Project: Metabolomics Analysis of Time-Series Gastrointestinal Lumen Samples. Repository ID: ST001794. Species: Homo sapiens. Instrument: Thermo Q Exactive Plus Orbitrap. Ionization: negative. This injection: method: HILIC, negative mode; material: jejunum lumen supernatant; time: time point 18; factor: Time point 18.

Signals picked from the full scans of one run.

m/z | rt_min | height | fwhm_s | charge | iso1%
299.9181 | 8.51 | 9.4e4 | 17 | - | -
116.9269 | 8.51 | 4.4e5 | 2 | - | -
102.9552 | 8.51 | 2.4e5 | 10 | - | -
140.9845 | 8.51 | 8.8e4 | 11 | - | -
301.1507 | 8.51 | 8.6e4 | 2 | 1 | 14
248.9595 | 8.52 | 2.2e5 | 13 | 1 | 5
349.0895 | 8.52 | 1.4e5 | 2 | 1 | 14
385.1353 | 8.52 | 1.4e5 | 2 | 1 | 16
218.9622 | 8.52 | 9.0e4 | 13 | - | -
104.9523 | 8.52 | 7.8e4 | 5 | - | -
569.2927 | 8.52 | 7.5e4 | 3 | 1 | 29
172.9565 | 8.52 | 3.7e5 | 13 | - | -
208.9334 | 8.52 | 3.5e5 | 13 | - | -
260.9573 | 8.52 | 3.0e5 | 3 | - | -
129.0177 | 8.52 | 1.4e5 | 20 | - | -
75.0072 | 8.52 | 1.2e5 | 17 | - | -
332.1454 | 8.52 | 8.4e4 | 2 | 1 | 13
61.9868 | 8.53 | 2.3e5 | 15 | - | -
180.9716 | 8.53 | 9.9e4 | 14 | - | -
365.1454 | 8.53 | 7.7e4 | 2 | 1 | 22
287.1352 | 8.54 | 2.2e5 | 3 | 1 | 13
290.0872 | 8.55 | 2.3e5 | 3 | 1 | 14
267.0978 | 8.55 | 8.6e4 | 3 | 1 | 12
241.0108 | 8.55 | 7.7e4 | 2 | - | -
428.1395 | 8.55 | 5.0e5 | 3 | 1 | 15
244.1293 | 8.55 | 2.2e5 | 3 | 1 | 12
445.1298 | 8.55 | 7.9e4 | 4 | 1 | 17
377.0844 | 8.56 | 5.2e5 | 3 | 1 | 14
387.1133 | 8.56 | 3.6e5 | 3 | 1 | 14
341.1077 | 8.56 | 1.4e5 | 3 | 1 | 13
455.1005 | 8.56 | 8.4e4 | 3 | 1 | 16
145.0603 | 8.57 | 3.8e5 | 3 | 1 | 6
213.0481 | 8.57 | 1.2e5 | 3 | - | -
403.1821 | 8.58 | 1.9e5 | 3 | 1 | 21
132.8663 | 8.59 | 3.0e5 | 22 | - | -
239.0762 | 8.59 | 2.8e5 | 3 | 1 | 11
231.0976 | 8.59 | 2.7e5 | 3 | 1 | 10
260.1243 | 8.59 | 2.2e5 | 2 | 1 | 10
101.0228 | 8.59 | 1.6e5 | 26 | - | -
136.8616 | 8.59 | 9.5e4 | 43 | - | -
253.0796 | 8.59 | 9.4e4 | 3 | - | -
149.0440 | 8.59 | 9.1e4 | 3 | - | -
119.0334 | 8.59 | 8.9e4 | 10 | - | -
316.1503 | 8.60 | 1.0e5 | 3 | 1 | 18
311.0851 | 8.60 | 1.4e5 | 3 | - | -
333.0670 | 8.60 | 1.1e5 | 3 | 1 | 13
118.0493 | 8.61 | 1.5e5 | 3 | - | -
116.9269 | 8.61 | 3.9e5 | 3 | - | -
189.0867 | 8.61 | 2.5e5 | 2 | 1 | 8
304.1504 | 8.63 | 3.6e5 | 3 | 1 | 13
210.9303 | 8.63 | 1.4e5 | 14 | - | -
102.9552 | 8.63 | 2.5e5 | 2 | - | -
316.9467 | 8.64 | 1.4e5 | 13 | - | -
174.9549 | 8.64 | 9.7e4 | 17 | - | -
104.9523 | 8.64 | 8.7e4 | 8 | - | -
92.9264 | 8.64 | 8.6e4 | 12 | - | -
232.9236 | 8.64 | 7.5e4 | 14 | - | -
190.9271 | 8.65 | 7.9e4 | 11 | - | -
361.0897 | 8.65 | 8.5e4 | 2 | 1 | 14
643.3407 | 8.65 | 8.1e4 | 2 | 1 | 39
129.0177 | 8.66 | 7.3e4 | 2 | - | -
118.0493 | 8.66 | 1.0e5 | 2 | - | -
455.1005 | 8.67 | 3.3e5 | 2 | 1 | 17
134.8635 | 8.67 | 2.2e5 | 59 | - | -
404.1033 | 8.67 | 1.5e5 | 2 | 1 | 14
341.1077 | 8.68 | 3.1e5 | 3 | 1 | 15
113.0228 | 8.68 | 1.5e5 | 3 | 1 | 7
232.0250 | 8.68 | 1.5e5 | 2 | 1 | 5
332.1452 | 8.68 | 9.4e4 | 5 | 1 | 14
373.1717 | 8.68 | 8.9e4 | 3 | 1 | 22
506.1533 | 8.69 | 1.8e5 | 2 | 1 | 19
587.1581 | 8.69 | 8.2e4 | 2 | 1 | 23
370.0872 | 8.70 | 2.7e5 | 2 | 1 | 11
171.0761 | 8.70 | 1.9e5 | 6 | 1 | 7
172.0874 | 8.70 | 1.5e5 | 3 | - | -
438.0744 | 8.70 | 8.2e4 | 3 | - | -
127.0497 | 8.70 | 2.2e5 | 2 | - | -
128.0337 | 8.70 | 9.6e4 | 2 | - | -
146.0636 | 8.71 | 4.3e5 | 2 | - | -
230.1135 | 8.71 | 1.3e5 | 3 | 1 | 11
559.2022 | 8.71 | 1.1e5 | 3 | - | -
131.0747 | 8.71 | 1.1e5 | 2 | - | -
346.1608 | 8.71 | 9.7e4 | 3 | 1 | 17
89.0229 | 8.72 | 4.6e5 | 2 | - | -
402.1633 | 8.72 | 3.3e5 | 3 | 1 | 14
407.1947 | 8.73 | 4.5e5 | 3 | 1 | 14
127.0497 | 8.73 | 3.9e5 | 3 | 1 | 10
132.0811 | 8.73 | 1.5e5 | 4 | - | -
131.0748 | 8.73 | 3.3e5 | 3 | - | -
128.0337 | 8.73 | 1.6e5 | 3 | 1 | 5
292.0714 | 8.73 | 1.3e5 | 5 | - | -
296.1613 | 8.73 | 1.3e5 | 3 | 1 | 8
132.0588 | 8.73 | 1.2e5 | 4 | - | -
301.1928 | 8.73 | 1.0e5 | 2 | - | -
146.0576 | 8.73 | 7.2e4 | 4 | - | -
318.1430 | 8.74 | 4.5e5 | 3 | 1 | 13
242.1136 | 8.74 | 2.0e5 | 10 | - | -
313.1119 | 8.74 | 1.3e5 | 4 | 1 | 14
285.9889 | 8.74 | 1.2e5 | 5 | 1 | 7
151.0892 | 8.74 | 1.1e5 | 3 | - | -
